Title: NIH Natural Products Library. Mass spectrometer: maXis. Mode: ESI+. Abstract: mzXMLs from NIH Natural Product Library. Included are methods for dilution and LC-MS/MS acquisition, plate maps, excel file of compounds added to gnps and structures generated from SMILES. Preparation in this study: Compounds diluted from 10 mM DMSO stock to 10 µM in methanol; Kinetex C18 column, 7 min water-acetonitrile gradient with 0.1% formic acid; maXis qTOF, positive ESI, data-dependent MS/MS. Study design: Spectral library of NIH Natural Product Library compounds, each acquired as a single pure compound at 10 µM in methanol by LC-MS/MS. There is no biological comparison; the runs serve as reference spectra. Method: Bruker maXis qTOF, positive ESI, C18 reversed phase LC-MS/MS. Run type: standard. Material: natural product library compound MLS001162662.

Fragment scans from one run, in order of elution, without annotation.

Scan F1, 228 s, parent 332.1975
ProductMz;Rel. Int.
105.0647;48
112.0737;62
113.0872;38
119.0261;34
119.0524;100
151.0836;34
159.0688;42
166.1316;34
169.1307;67
170.1370;36
269.8507;32
270.1516;37
270.1909;32
329.0277;38

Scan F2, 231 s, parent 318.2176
ProductMz;Rel. Int.
96.9196;18
105.0685;100
107.9713;24
112.9221;25
139.0872;19
153.1431;26
163.0319;19
169.1316;41
184.9372;25
187.9156;18
195.9113;20
244.1260;25
246.8578;21
294.9466;21

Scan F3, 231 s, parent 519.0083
ProductMz;Rel. Int.
95.0108;100
150.9654;61
151.0102;65
247.0048;49
258.9641;60
285.7627;63
313.0806;52
336.9087;51
355.1788;52
377.8828;52
406.1008;51
427.9744;53
451.4827;65
516.3234;53

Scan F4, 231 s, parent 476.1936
ProductMz;Rel. Int.
112.0714;41
121.0667;100
122.9911;42
124.0839;54
124.1083;48
138.0656;39
148.9019;37
174.1244;44
175.0633;54
183.0285;50
221.1345;41
304.1750;45
389.9523;36
392.1446;50

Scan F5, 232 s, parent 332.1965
ProductMz;Rel. Int.
110.0744;27
113.0766;40
119.0484;100
120.0523;61
136.0743;54
141.0730;32
169.1317;61
188.1066;23
233.1501;27
249.0547;34
250.9082;30
284.9355;24
295.1927;23
314.0638;26

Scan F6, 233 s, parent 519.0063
ProductMz;Rel. Int.
150.9735;58
160.0367;69
210.0852;56
258.9608;65
296.9770;56
312.9784;58
355.0399;60
395.9928;65
424.4897;69
486.0584;64
487.2308;67
516.3029;100
516.7737;65
517.2688;65

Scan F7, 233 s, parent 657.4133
ProductMz;Rel. Int.
107.9672;28
178.9664;39
213.1543;37
221.1611;28
243.1473;33
272.9460;28
274.9852;34
340.1055;35
340.1989;100
341.2018;27
346.8150;38
404.1098;27
485.8742;38
603.0526;36

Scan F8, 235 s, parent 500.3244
ProductMz;Rel. Int.
105.0703;77
112.0763;100
113.9333;62
128.1091;57
169.0718;44
171.1120;50
224.0295;51
228.8668;48
284.0395;45
332.2579;56
400.2344;52
403.2751;80
404.2782;42
471.7425;45

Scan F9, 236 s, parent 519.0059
ProductMz;Rel. Int.
139.1201;37
152.8552;27
154.9589;35
166.0292;32
207.9158;28
284.9660;37
298.1721;43
311.1784;34
359.9437;27
404.1742;37
407.2450;45
451.2626;100
451.9185;29
453.2735;55

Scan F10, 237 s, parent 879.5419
ProductMz;Rel. Int.
195.0237;30
275.9301;28
315.7872;25
326.0165;23
356.4215;27
425.8648;25
448.0383;25
449.2102;24
451.2675;100
452.2729;54
467.0162;22
472.9361;26
507.7350;25
717.5428;23

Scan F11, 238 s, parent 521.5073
ProductMz;Rel. Int.
135.0120;74
180.8941;65
206.1186;77
237.9583;62
238.9572;65
256.0194;68
320.9155;83
387.8525;63
396.4882;100
421.0237;66
441.9880;74
451.4741;65
453.9435;83
453.9727;62

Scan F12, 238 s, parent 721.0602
ProductMz;Rel. Int.
133.0860;14
135.0028;17
302.0128;14
412.9460;100
413.9563;23
424.9206;14
451.2458;18
452.2610;16
474.1835;14
506.8653;17
510.9601;16
575.0614;18
580.2564;15
650.2271;14

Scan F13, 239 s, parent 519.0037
ProductMz;Rel. Int.
154.9316;48
166.0317;52
166.9254;60
220.9274;79
220.9600;57
229.9218;100
237.2496;57
247.0049;55
256.9662;49
293.1446;56
340.9320;60
352.9580;75
432.9464;56
481.4098;61

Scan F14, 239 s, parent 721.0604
ProductMz;Rel. Int.
202.0599;29
287.1001;27
291.0322;33
314.1346;30
359.0190;31
402.1439;24
412.9600;100
413.9576;41
416.9742;25
515.0444;37
540.2244;27
554.8853;30
648.8424;27
719.3514;27

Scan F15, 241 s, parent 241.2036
ProductMz;Rel. Int.
101.9496;55
120.9754;44
123.1170;100
138.9793;53
139.1131;44
155.0361;40
160.0495;38
161.0532;41
178.0146;46

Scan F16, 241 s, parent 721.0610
ProductMz;Rel. Int.
156.9424;22
200.9101;20
210.1142;26
237.1087;25
322.1577;24
352.8086;32
412.9564;100
413.8872;24
413.9612;23
414.9731;21
480.2186;27
509.8138;25
670.3834;29
715.3483;25

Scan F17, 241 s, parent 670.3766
ProductMz;Rel. Int.
133.0853;21
309.1944;13
322.7653;13
327.1425;12
345.9930;13
414.1828;16
419.9995;14
467.8340;13
504.5784;19
533.2296;17
575.4914;13
580.2855;14
623.3237;14
670.3699;100

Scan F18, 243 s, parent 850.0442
ProductMz;Rel. Int.
152.9955;23
319.9359;20
320.9104;23
327.9890;18
360.0305;20
462.0104;20
537.6047;18
675.9874;63
695.9924;24
780.4872;28
807.7955;19
807.9984;100
808.9833;19
809.0348;42

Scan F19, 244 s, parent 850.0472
ProductMz;Rel. Int.
107.9692;18
175.9862;16
236.9676;15
295.1516;16
337.0511;14
347.8796;15
371.9286;15
411.9253;16
434.3595;19
452.9426;15
675.9696;17
763.7515;21
807.9926;100
809.1134;14

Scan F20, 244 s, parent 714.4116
ProductMz;Rel. Int.
102.0690;66
133.0844;66
134.9472;100
221.1433;74
298.0619;65
303.0513;69
317.9380;68
343.1810;63
415.9058;62
436.8893;65
520.8013;65
552.2907;66
560.8694;63
637.5253;68

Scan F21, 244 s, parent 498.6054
ProductMz;Rel. Int.
102.0670;84
124.0684;52
133.0838;96
144.0765;79
171.0650;45
177.1149;100
189.0474;51
255.0776;45
350.1776;44
361.9589;53
393.2035;58
441.2772;52
462.3395;46
498.6024;79

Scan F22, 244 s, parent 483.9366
ProductMz;Rel. Int.
102.0682;77
133.0832;66
142.0320;83
151.0762;84
177.1128;70
197.0719;75
229.9277;72
262.1317;91
276.8201;77
305.1581;70
311.7121;83
314.8862;66
437.2347;100
467.2484;86

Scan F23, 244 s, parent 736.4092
ProductMz;Rel. Int.
120.0794;15
122.0613;16
133.0892;30
144.0745;31
149.0890;17
175.0290;15
192.8118;16
200.7999;15
243.1318;18
299.1762;18
378.9901;15
406.9395;14
733.9064;17
736.4040;100

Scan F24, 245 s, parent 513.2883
ProductMz;Rel. Int.
102.0697;63
116.0805;51
133.0863;52
142.0889;64
144.0769;66
154.0538;56
167.8832;71
277.0916;55
330.2237;56
345.1453;50
353.9194;50
496.5890;53
511.2809;91
511.6187;100

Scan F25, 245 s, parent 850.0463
ProductMz;Rel. Int.
228.0062;17
231.9118;15
344.9419;14
411.9292;14
477.4698;22
482.1565;15
523.9446;23
558.9478;14
562.8130;14
565.9479;14
675.9733;20
755.7910;14
808.0045;100
808.9914;20

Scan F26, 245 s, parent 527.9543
ProductMz;Rel. Int.
100.9940;47
112.0735;50
133.0867;74
146.0955;59
195.1125;57
218.0958;54
222.8217;50
232.1361;56
460.2277;50
511.5944;48
511.9276;56
525.9326;100
525.9587;48
527.9604;85

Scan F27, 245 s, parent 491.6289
ProductMz;Rel. Int.
99.0433;25
102.0690;35
133.0885;100
134.0839;24
144.0745;27
166.0931;27
185.0373;25
199.1000;26
232.0940;29
279.9749;27
303.1310;29
328.9373;33
329.0998;29
349.1875;30

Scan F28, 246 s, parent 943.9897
ProductMz;Rel. Int.
121.0650;26
144.0626;21
180.0999;25
252.1172;23
269.2462;19
357.2823;18
395.0823;23
481.7109;19
482.1779;100
483.1829;20
640.8564;19
677.9478;21
719.8528;20
747.7310;23

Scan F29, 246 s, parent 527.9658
ProductMz;Rel. Int.
102.0730;38
133.0861;100
145.8622;34
151.0322;42
177.1093;59
184.0639;35
221.1226;36
222.1716;35
232.1271;37
267.2121;34
321.9681;39
464.2716;42
524.3045;38
526.2847;45

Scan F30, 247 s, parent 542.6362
ProductMz;Rel. Int.
95.0139;23
102.0659;21
146.1003;22
166.0940;28
177.1150;27
247.9315;20
321.1044;22
341.9384;43
393.2078;29
442.4927;23
540.6273;21
540.7515;23
540.9780;29
542.6314;100
